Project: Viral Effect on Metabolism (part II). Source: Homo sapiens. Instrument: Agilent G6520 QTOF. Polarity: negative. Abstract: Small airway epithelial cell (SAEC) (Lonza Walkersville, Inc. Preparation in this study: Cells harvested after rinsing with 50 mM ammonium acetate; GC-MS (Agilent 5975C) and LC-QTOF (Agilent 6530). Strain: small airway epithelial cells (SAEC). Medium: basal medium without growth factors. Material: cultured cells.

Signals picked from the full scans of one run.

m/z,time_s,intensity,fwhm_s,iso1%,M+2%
505.278,774,1.1e3,9,-,-
461.283,775,3.0e3,18,-,-
472.257,775,1.6e3,10,-,-
330.981,775,1.4e3,47,-,-
530.301,775,1.4e3,24,-,-
491.275,775,1.4e3,22,-,-
225.078,775,1.1e3,27,-,-
169.987,776,1.8e3,7,-,-
180.993,776,1.8e3,28,-,-
450.307,776,1.4e3,31,-,-
529.287,776,1.3e3,6,-,-
415.271,776,1.1e3,17,-,-
339.032,777,1.7e3,36,-,-
502.247,777,1.3e3,5,-,-
460.307,778,1.6e3,6,-,-
225.990,779,1.4e3,17,-,-
430.981,779,1.2e3,16,-,-
250.030,780,2.2e3,15,-,-
329.958,780,1.5e3,7,-,-
399.037,780,1.3e3,13,-,-
323.048,780,1.3e3,6,-,-
480.976,780,1.3e3,13,-,-
266.004,782,1.4e3,17,-,-
605.998,782,1.2e3,273,-,-
566.034,783,2.4e3,11,25,-
506.098,783,1.8e3,9,-,-
582.007,783,1.5e3,11,29,-
713.087,783,1.3e3,7,-,-
560.025,784,2.7e3,11,23,-
167.021,784,2.2e3,12,-,-
355.034,784,2.1e3,12,-,-
550.059,784,1.7e3,10,-,-
735.067,784,1.6e3,10,-,-
522.069,785,3.0e3,9,-,-
204.005,785,2.7e3,12,-,-
538.043,785,1.8e3,9,-,-
228.046,785,1.7e3,11,-,-
853.118,786,3.3e3,10,26,-
847.109,786,2.3e3,9,33,-
869.090,786,1.9e3,10,35,-
239.968,786,1.1e3,16,-,-
380.101,786,1.1e3,18,-,-
578.007,789,2.1e3,13,-,-
305.941,789,1.5e3,18,-,-
222.036,790,1.6e3,12,-,-
684.081,791,2.0e3,13,26,-
366.059,792,1.2e3,12,-,-
199.172,792,1.1e3,7,-,-
474.269,793,1.6e3,11,-,-
160.062,793,1.6e3,9,-,-
662.363,793,1.4e3,6,-,-
274.053,794,2.3e3,72,-,-
471.264,794,1.9e3,71,-,-
174.955,794,1.5e3,11,-,-
540.310,794,1.4e3,39,-,-
583.352,794,1.4e3,11,-,-
463.287,795,2.3e3,27,-,-
339.037,795,1.2e3,6,-,-
180.990,796,1.5e3,9,-,-
448.271,797,1.8e3,12,-,-
262.073,797,1.6e3,10,-,-
635.357,797,1.6e3,12,-,-
297.203,797,1.3e3,45,-,-
499.275,797,1.1e3,14,-,-
486.251,797,1.1e3,22,-,-
61.989,798,2.2e3,97,-,-
530.300,799,1.1e3,29,-,-
271.081,800,1.5e3,9,-,-
234.050,800,1.2e3,11,-,-
176.981,801,1.6e3,10,-,-
180.993,801,1.6e3,14,-,-
330.986,801,1.4e3,8,-,-
445.275,801,1.3e3,14,-,-
491.279,801,1.1e3,13,-,-
638.952,802,2.2e3,10,-,-
530.965,802,2.1e3,10,-,-
365.114,802,1.2e3,17,-,-
195.034,803,1.1e3,7,-,-
470.254,804,2.1e3,109,-,-
391.250,804,1.8e3,14,-,-
446.256,804,1.3e3,14,-,-
603.350,804,1.2e3,13,-,-
588.955,805,2.7e3,11,-,-
255.026,805,2.4e3,90,-,-
275.107,805,2.0e3,15,-,-
269.043,805,1.7e3,39,-,-
230.993,805,1.5e3,15,-,-
538.322,805,1.2e3,74,-,-
220.065,807,2.6e3,140,-,-
480.969,807,2.2e3,12,-,-
330.981,808,1.3e3,9,-,-
485.256,808,1.1e3,12,-,-
291.102,809,2.5e3,36,-,-
462.279,809,1.5e3,15,-,-
502.252,809,1.4e3,83,-,-
662.371,809,1.3e3,19,-,-
253.070,810,2.0e3,38,-,-
503.279,810,1.9e3,27,-,-
271.081,810,1.9e3,36,-,-
96.970,810,1.5e3,18,-,-
625.394,810,1.3e3,153,-,-
661.368,810,1.1e3,30,-,-
502.257,810,1.1e3,11,-,-
168.034,811,2.7e3,16,-,-
339.033,811,1.6e3,73,-,-
621.355,811,1.4e3,45,-,-
294.903,811,1.2e3,26,-,-
365.234,812,1.9e3,9,-,-
513.286,812,1.9e3,72,-,-
450.314,812,1.5e3,28,-,-
244.057,812,1.3e3,7,-,-
254.024,812,1.2e3,23,-,-
538.958,813,2.5e3,14,-,-
310.878,813,1.7e3,45,-,-
174.956,813,1.6e3,56,-,-
511.278,814,1.6e3,18,53,-
242.080,814,1.5e3,20,-,-
228.932,814,1.5e3,53,-,-
176.983,814,1.5e3,66,-,-
457.285,814,1.1e3,49,-,-
430.972,815,2.4e3,15,-,-
230.989,815,1.6e3,7,-,-
182.059,815,1.5e3,14,-,-
637.346,815,1.5e3,79,-,-
420.249,815,1.3e3,64,-,-
489.283,816,3.3e3,33,-,-
196.995,816,2.1e3,29,-,-
263.043,817,1.6e3,7,-,-
531.284,817,1.1e3,12,-,-
599.378,818,2.1e3,35,41,-
271.023,818,1.9e3,13,-,-
82.976,819,1.2e3,67,-,-
463.288,820,2.5e3,25,-,-
263.104,820,1.5e3,42,-,-
603.347,820,1.4e3,92,39,-
485.266,820,1.1e3,8,-,-
326.851,821,1.5e3,53,-,-
257.046,822,1.2e3,59,-,-
275.107,823,1.7e3,11,-,-
365.110,823,1.5e3,111,-,-
230.994,823,1.4e3,13,-,-
248.054,823,1.2e3,20,-,-
475.299,824,2.2e3,133,-,-
244.906,824,2.2e3,67,-,-
665.337,824,1.2e3,22,-,-
608.383,826,1.6e3,186,-,-
474.276,826,1.6e3,36,-,-
495.267,826,1.4e3,10,-,-
529.285,827,1.6e3,61,-,-
359.198,827,1.1e3,17,-,-
472.255,828,1.7e3,85,-,-
662.372,828,1.5e3,113,-,-
530.304,828,1.3e3,39,-,-
406.247,828,1.3e3,74,-,-
420.254,829,1.3e3,9,-,-
582.369,830,3.0e3,194,-,-
497.275,830,1.6e3,76,-,-
490.291,830,1.4e3,57,-,-
417.269,831,2.5e3,143,-,-
347.211,831,1.9e3,178,-,-
261.127,831,1.9e3,51,-,-
503.277,831,1.8e3,16,-,-
364.238,831,1.7e3,70,-,-
491.276,831,1.5e3,29,-,-
195.037,831,1.2e3,20,-,-
271.019,832,2.3e3,12,-,-
418.252,832,1.9e3,147,-,-
621.355,832,1.2e3,20,-,-
540.311,832,1.1e3,14,-,-
206.912,832,1.1e3,45,-,-
140.941,832,1.1e3,13,-,-
418.255,833,1.9e3,15,-,-
262.075,833,1.6e3,51,-,-
462.283,833,1.4e3,31,-,-
388.135,833,1.3e3,75,-,-
663.354,834,1.6e3,52,-,-
516.295,834,1.4e3,16,-,-
609.354,835,1.9e3,52,-,-
530.298,835,1.3e3,21,-,-
414.253,836,2.2e3,166,-,-
192.070,836,1.7e3,105,-,-
511.285,836,1.2e3,5,-,-
273.240,836,1.1e3,97,-,-
325.019,837,2.6e3,143,-,-
365.232,837,2.1e3,7,-,-
215.036,837,1.4e3,94,-,-
432.264,838,2.4e3,171,-,-
351.094,838,1.7e3,96,-,-
260.881,838,1.6e3,56,-,-
318.147,838,1.3e3,54,-,-
337.233,838,1.2e3,24,-,-
502.344,838,1.2e3,57,-,-
583.348,839,1.7e3,37,-,-
446.254,839,1.4e3,41,-,-
463.293,840,2.5e3,6,-,-
515.294,840,2.5e3,144,-,-
296.086,840,1.4e3,13,-,-
271.077,840,1.3e3,16,-,-
60.994,840,1.2e3,93,-,-
199.170,840,1.1e3,125,-,-
253.070,841,2.2e3,30,-,-
499.280,841,1.3e3,20,-,-
291.101,842,2.4e3,106,-,-
635.358,842,1.9e3,117,51,-
565.320,842,1.3e3,31,-,-
600.381,842,1.1e3,8,-,-
592.330,843,1.6e3,54,-,-
488.962,843,1.5e3,45,-,-
265.148,844,2.2e3,308,-,-
495.271,844,1.6e3,88,-,-
281.248,844,1.3e3,69,-,-
489.283,845,3.4e3,57,-,-
180.992,845,1.8e3,35,-,-
474.274,845,1.8e3,16,-,-
334.144,845,1.7e3,56,-,-
461.287,846,3.2e3,162,-,-
444.246,846,1.4e3,68,-,-
1034.991,846,1.3e3,58,-,-
501.269,846,1.2e3,42,-,-
304.170,847,2.3e3,116,-,-
503.281,847,1.9e3,34,-,-
174.059,848,2.8e3,130,-,-
591.335,848,2.1e3,183,-,-
263.040,848,2.1e3,72,-,-
409.278,848,1.3e3,26,-,-
531.293,848,1.1e3,15,-,-
485.261,848,1.1e3,13,-,-
755.456,849,1.3e3,121,-,-
564.343,849,1.1e3,77,-,-
271.025,850,2.4e3,52,-,-
663.355,850,1.6e3,86,-,-
445.283,850,1.5e3,8,-,-
277.056,850,1.5e3,36,-,-
361.190,850,1.3e3,139,-,-
533.254,850,1.1e3,11,-,-
289.113,851,1.6e3,6,-,-
318.149,851,1.5e3,28,-,-
624.404,851,1.5e3,178,-,-
178.984,851,1.2e3,97,-,-
369.101,851,1.2e3,57,-,-
326.850,851,1.1e3,8,-,-
365.228,852,2.0e3,38,-,-
474.270,852,1.6e3,16,-,-
156.949,852,1.5e3,10,-,-
540.313,852,1.3e3,89,-,-
477.324,852,1.3e3,36,-,-
309.081,852,1.1e3,22,-,-
209.069,853,2.4e3,178,-,-
280.985,853,1.5e3,51,-,-
619.336,853,1.1e3,42,-,-
476.333,854,3.1e3,193,-,-
375.184,854,1.2e3,26,-,-
254.025,854,1.2e3,38,-,-
271.080,855,1.6e3,42,-,-
502.261,855,1.2e3,10,-,-
210.916,855,1.2e3,76,-,-
488.283,856,2.4e3,95,-,-
263.104,856,1.5e3,36,-,-
174.959,856,1.5e3,9,-,-
286.047,856,1.2e3,30,-,-
531.284,856,1.1e3,37,-,-
514.300,858,3.4e3,141,-,-
430.248,858,1.4e3,87,-,-
383.116,858,1.1e3,9,-,-
397.153,859,1.1e3,21,-,-
436.279,859,1.1e3,31,-,-
364.237,860,1.6e3,45,-,-
130.995,860,1.2e3,52,-,-
444.248,861,1.6e3,18,-,-
391.248,862,2.1e3,71,-,-
517.287,862,1.8e3,39,47,-
262.075,862,1.6e3,30,-,-
529.280,862,1.3e3,23,-,-
297.202,862,1.3e3,42,-,-
423.274,862,1.2e3,30,-,-
445.279,863,1.5e3,13,-,-
446.260,863,1.4e3,22,-,-
195.033,863,1.1e3,7,-,-
513.290,864,1.8e3,21,-,-
450.309,864,1.8e3,84,-,-
334.146,864,1.6e3,16,36,-
499.275,864,1.2e3,11,-,-
230.993,865,1.8e3,30,-,-
471.261,865,1.7e3,5,-,-
334.144,866,1.9e3,78,-,-
276.222,866,1.3e3,88,-,-
497.269,866,1.1e3,6,-,-
474.275,867,1.7e3,74,-,-
156.949,867,1.6e3,18,-,-
375.179,867,1.3e3,21,-,-
253.072,868,1.9e3,15,-,-
195.037,868,1.4e3,18,-,-
234.048,868,1.2e3,14,-,-
495.278,868,1.1e3,13,-,-
304.167,869,1.9e3,8,-,-
592.328,869,1.3e3,74,-,-
621.354,869,1.2e3,42,-,-
448.268,870,2.5e3,154,-,-
529.283,870,1.6e3,44,-,-
445.276,870,1.2e3,8,-,-
415.277,870,1.2e3,27,-,-
325.022,871,2.1e3,14,-,-
404.231,871,1.5e3,132,-,-
540.309,871,1.2e3,22,-,-
202.054,872,3.4e3,105,-,-
174.957,872,1.8e3,21,-,-
565.319,873,1.4e3,67,-,-
334.147,873,1.4e3,10,-,-
473.279,874,2.9e3,7,-,-
450.314,875,1.9e3,14,-,-
277.056,875,1.4e3,30,-,-
501.266,875,1.1e3,26,-,-
471.264,876,1.7e3,62,-,-
503.278,876,1.6e3,7,-,-
230.988,876,1.5e3,11,-,-
517.284,878,1.8e3,69,-,-
388.131,878,1.4e3,41,-,-
261.123,878,1.4e3,14,-,-
345.083,879,1.8e3,9,-,-
156.952,879,1.2e3,9,-,-
293.176,879,1.2e3,46,-,-
387.996,882,3.2e3,17,-,-
288.066,882,3.0e3,12,-,-
160.008,882,2.2e3,13,-,-
260.087,882,2.1e3,16,-,-
403.970,882,1.6e3,14,-,-
146.047,882,1.1e3,17,-,-
254.075,883,3.1e3,12,-,-
381.986,883,2.4e3,15,-,-
679.105,883,2.0e3,12,-,-
368.012,883,1.8e3,10,-,-
210.087,883,1.7e3,18,-,-
711.053,883,1.3e3,9,-,-
153.066,883,1.2e3,12,-,-
477.321,883,1.2e3,9,-,-
297.200,883,1.2e3,8,-,-
181.061,883,1.2e3,16,-,-
337.234,883,1.1e3,17,-,-
372.021,884,2.7e3,17,-,-
260.090,884,2.6e3,8,-,-
695.078,884,2.5e3,11,29,-
403.974,884,1.4e3,9,-,-
352.039,884,1.2e3,14,-,-
228.098,885,3.1e3,17,-,-
351.043,885,1.7e3,11,-,-
538.959,885,1.5e3,19,-,-
198.088,885,1.4e3,10,-,-
132.997,886,2.6e3,117,-,-
195.034,886,1.5e3,29,-,-
230.992,886,1.4e3,11,-,-
155.082,886,1.2e3,14,-,-
277.052,886,1.2e3,12,-,-
339.032,888,1.7e3,14,-,-
180.991,889,1.5e3,26,-,-
359.201,890,1.2e3,64,-,-
262.077,891,1.7e3,23,-,-
503.276,891,1.6e3,10,-,-
511.279,891,1.2e3,14,-,-
490.298,891,1.2e3,14,-,-
637.347,891,1.1e3,17,-,-
488.963,892,2.6e3,21,-,-
253.071,892,1.8e3,8,-,-
156.946,892,1.4e3,16,-,-
516.294,892,1.4e3,68,-,-
423.272,892,1.2e3,8,-,-
375.180,892,1.1e3,18,-,-
334.140,893,1.4e3,8,-,-
444.251,893,1.2e3,11,-,-
230.988,894,1.3e3,7,-,-
505.273,894,1.2e3,5,-,-
419.247,894,1.2e3,9,-,-
380.976,895,2.0e3,30,-,-
409.260,895,1.2e3,13,-,-
499.276,895,1.1e3,32,-,-
621.350,895,1.1e3,7,-,-
330.983,896,2.4e3,55,-,-
271.083,896,1.7e3,8,-,-
445.281,897,1.3e3,5,-,-
462.278,897,1.2e3,59,-,-
530.300,897,1.2e3,37,-,-
431.245,897,1.1e3,8,-,-
206.073,898,2.1e3,10,-,-
391.249,898,2.1e3,72,-,-
450.311,898,1.6e3,18,-,-
235.181,898,1.5e3,103,-,-
797.396,898,1.2e3,9,-,-
297.203,898,1.2e3,15,-,-
438.965,899,2.9e3,35,-,-
329.057,899,1.6e3,8,-,-
472.249,899,1.4e3,8,-,-
351.090,899,1.4e3,4,-,-
415.275,899,1.1e3,37,-,-
383.035,900,3.4e3,8,20,28
511.264,901,1.5e3,9,-,-
444.244,901,1.2e3,11,-,-
599.377,902,2.3e3,160,-,-
470.253,902,1.7e3,33,-,-
156.949,902,1.4e3,10,-,-
419.265,902,1.3e3,8,-,-
609.353,903,1.9e3,121,-,-
